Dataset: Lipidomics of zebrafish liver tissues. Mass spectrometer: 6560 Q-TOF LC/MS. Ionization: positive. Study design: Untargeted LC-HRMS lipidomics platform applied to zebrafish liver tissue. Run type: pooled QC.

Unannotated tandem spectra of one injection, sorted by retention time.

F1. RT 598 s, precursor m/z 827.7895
[553.5079, 100] [715.3910, 28] [769.4686, 18] [184.0695, 18] [554.5133, 18] [136.1200, 18] [564.1805, 6]

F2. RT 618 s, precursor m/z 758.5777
[184.0709, 100] [758.5749, 92] [193.0863, 37] [272.1736, 21] [86.0939, 21] [60.0651, 13] [292.2998, 9]

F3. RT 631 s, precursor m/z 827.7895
[553.5133, 100] [96.0894, 13] [164.0872, 12] [554.5092, 8] [308.2672, 6] [184.0769, 5] [397.3445, 3]

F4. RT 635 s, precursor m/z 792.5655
[651.5299, 100] [543.2932, 74] [130.1591, 26] [485.3028, 16] [536.3063, 13] [721.4630, 11] [437.2194, 9] [270.3198, 5]

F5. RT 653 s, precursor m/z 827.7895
[553.5070, 100] [554.5122, 13] [130.1568, 12] [184.0743, 6] [96.0890, 5] [109.0991, 4] [577.4854, 4] [257.2621, 4] [553.7772, 3]

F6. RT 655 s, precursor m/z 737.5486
[76.0757, 100] [737.5453, 13] [377.1436, 12] [720.5754, 8] [703.8886, 4]

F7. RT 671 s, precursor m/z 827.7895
[553.5124, 100] [554.5144, 16] [827.7784, 15] [130.1594, 7] [792.4137, 6]

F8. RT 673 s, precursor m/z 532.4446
[329.2152, 100] [515.4174, 48] [89.0045, 40] [143.0152, 33] [104.9983, 31] [402.0932, 14] [341.1229, 14] [455.3344, 13] [315.1769, 13] [497.3976, 11] [514.5369, 6] [329.9218, 5]

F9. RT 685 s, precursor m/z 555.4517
[183.1012, 100] [155.1078, 20] [89.0577, 19] [61.0284, 11] [514.2313, 11] [525.2865, 9] [424.4073, 9] [73.0640, 6] [452.3723, 6]

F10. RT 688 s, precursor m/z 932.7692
[270.3152, 100] [371.1599, 29] [283.1562, 15] [271.3179, 12] [641.3320, 10] [660.6030, 7] [778.3956, 6] [634.5802, 5]

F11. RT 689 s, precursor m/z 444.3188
[86.0584, 100] [177.1236, 44]

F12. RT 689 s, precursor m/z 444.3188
[280.1170, 100] [358.1172, 63]

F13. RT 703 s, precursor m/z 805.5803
[184.0732, 100] [219.1211, 25] [721.3597, 18] [414.8365, 17] [133.0838, 16] [450.2258, 14] [417.2193, 13] [448.2805, 13] [281.1803, 13] [770.7458, 11] [502.2724, 11] [483.3033, 10]

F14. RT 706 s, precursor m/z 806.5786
[806.5770, 100] [89.0593, 30] [184.0700, 21] [549.2817, 10] [144.1009, 8] [142.1190, 7] [656.4031, 5]

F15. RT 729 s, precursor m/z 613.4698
[450.2690, 100] [313.2740, 85] [371.2890, 82] [89.0578, 72] [495.1848, 68] [415.2544, 60] [427.2550, 40] [363.2915, 33] [578.6056, 28] [133.0889, 27] [553.7811, 23]

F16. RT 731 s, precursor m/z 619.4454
[619.4388, 100] [100.1106, 19] [321.1537, 19] [71.0860, 15] [583.9973, 13] [602.4071, 11] [133.0834, 10]

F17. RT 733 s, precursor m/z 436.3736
[209.1163, 100] [135.0808, 51] [227.0808, 17]

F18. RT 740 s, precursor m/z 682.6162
[89.0057, 100] [115.0199, 70] [143.0153, 69] [360.3572, 38] [609.3988, 32] [371.1634, 26] [87.0283, 19] [298.3360, 17] [583.1451, 16] [433.3249, 16] [357.2665, 10] [385.3184, 8] [682.6173, 5]

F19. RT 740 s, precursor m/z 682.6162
[413.3088, 100] [115.0212, 53] [143.0161, 42] [374.3728, 18] [101.0946, 16] [89.0037, 15] [69.0681, 11] [161.0264, 11] [85.0270, 11] [371.1602, 9] [357.1487, 9]

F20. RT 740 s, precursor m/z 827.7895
[553.5073, 100] [553.6591, 12] [554.5125, 10] [185.0798, 8]

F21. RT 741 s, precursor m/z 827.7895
[553.5114, 100] [554.5165, 10] [792.6496, 7] [299.3464, 5] [76.0760, 3]

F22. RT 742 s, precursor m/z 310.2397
[181.0880, 100] [268.2639, 61] [86.0305, 52] [149.0594, 37] [81.0671, 22] [264.1929, 14] [268.3160, 5]

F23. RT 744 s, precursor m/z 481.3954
[283.1751, 100] [223.1325, 37] [133.0839, 33] [89.0606, 31] [465.3801, 27] [177.1142, 11] [319.2973, 9] [167.1055, 6]

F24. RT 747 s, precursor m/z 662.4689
[607.3932, 100] [551.3292, 23] [175.1149, 16] [524.8930, 16] [523.8950, 7] [100.1124, 7] [607.4677, 4]

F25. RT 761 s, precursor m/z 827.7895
[827.7776, 100] [553.5099, 80] [767.4947, 14] [553.5641, 4]

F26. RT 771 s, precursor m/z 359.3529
[91.0539, 100] [268.2997, 69] [155.0821, 3] [317.1439, 1] [65.0395, 1] [72.0810, 1]

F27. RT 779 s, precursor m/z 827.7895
[553.5101, 100] [554.5112, 31] [553.4081, 17] [229.1189, 12] [555.3110, 12] [747.3294, 11] [441.3223, 11]

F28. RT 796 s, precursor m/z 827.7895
[553.5095, 100] [554.5116, 31] [129.1022, 23] [71.0854, 17] [240.2359, 16] [338.1732, 10] [716.9066, 7]

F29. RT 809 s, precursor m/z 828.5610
[828.5551, 100] [553.5069, 12] [264.1824, 10] [147.0796, 9] [743.3176, 9] [130.1584, 8] [769.4782, 5] [209.1162, 4]

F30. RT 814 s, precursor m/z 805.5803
[184.0723, 100] [89.0587, 17] [373.1791, 15] [624.0760, 8] [546.4683, 7] [720.2585, 7] [151.0721, 3]

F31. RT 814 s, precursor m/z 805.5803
[184.0728, 100] [144.9835, 42] [146.9784, 38] [705.0372, 33] [769.5185, 27] [361.3725, 26] [733.3420, 25] [547.0844, 17] [397.0807, 14]

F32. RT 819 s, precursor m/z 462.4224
[462.4162, 100] [133.9827, 24] [359.9941, 16] [270.9649, 11] [299.0052, 10] [425.2115, 5] [297.9883, 5]

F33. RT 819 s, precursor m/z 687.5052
[687.4967, 100] [64.9769, 12] [358.1437, 11] [304.1671, 10] [358.9117, 9] [293.0316, 8] [133.0854, 5] [217.0833, 5] [524.0645, 3] [351.2287, 3]

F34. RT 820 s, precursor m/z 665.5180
[665.5129, 100] [252.9444, 15] [337.0006, 12] [269.0011, 12] [419.1796, 11] [360.0015, 7] [526.8887, 6] [526.9300, 6] [186.9957, 6] [266.9633, 5] [610.3852, 5] [645.9001, 4]

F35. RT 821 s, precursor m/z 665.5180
[665.5121, 100] [606.0064, 15] [525.8923, 12] [104.9924, 9] [244.9576, 8] [336.8116, 7] [186.9951, 6] [586.9960, 5] [541.0118, 5] [515.0046, 5] [584.0354, 5] [442.0103, 3] [527.8962, 3] [524.0212, 2]

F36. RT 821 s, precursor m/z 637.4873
[268.9988, 100] [637.4838, 79] [186.9949, 50] [228.9823, 40] [433.0009, 25] [104.9918, 20] [413.0452, 14] [269.9994, 13] [381.2439, 11] [308.9686, 10] [310.9895, 10] [358.2403, 8] [351.0015, 8] [64.9771, 7] [515.0062, 5]

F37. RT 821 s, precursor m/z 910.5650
[828.5535, 100] [360.3618, 33] [389.3963, 27] [388.3887, 21] [829.5521, 17] [362.3634, 15] [104.9930, 15] [769.4755, 14] [361.3638, 9] [146.9811, 8] [268.9989, 7] [532.9512, 7] [391.4092, 6] [582.8982, 5] [869.9879, 5] [228.9865, 5] [363.3658, 5] [656.9647, 5] [828.4937, 4] [581.9540, 4] [390.3991, 4] [418.8532, 4]

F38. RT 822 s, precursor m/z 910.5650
[828.5482, 100] [910.5535, 62] [389.3985, 38] [361.3672, 35] [388.3975, 16] [268.9955, 15] [746.9976, 12] [829.5545, 12] [665.0087, 10] [392.9902, 9] [582.8942, 7] [632.9790, 6] [843.0107, 5] [787.4782, 4] [645.4936, 4] [418.9991, 4] [490.9638, 3] [299.0047, 3] [871.4452, 3]

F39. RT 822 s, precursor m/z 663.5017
[268.9953, 100] [663.4946, 84] [499.0302, 62] [525.8933, 22] [515.0071, 19] [591.1765, 17] [551.3237, 8] [577.4064, 6]

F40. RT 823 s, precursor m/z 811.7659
[388.3927, 100] [269.0018, 66] [556.9889, 42] [389.3959, 27] [433.0065, 21] [408.9596, 20] [780.0635, 20] [639.0008, 17] [532.9583, 15] [269.9999, 15] [397.2275, 11] [490.9644, 11] [351.0013, 9] [736.9701, 9] [392.9873, 8] [722.0138, 8] [753.5957, 7] [516.0069, 7] [558.0067, 6] [648.1371, 5]
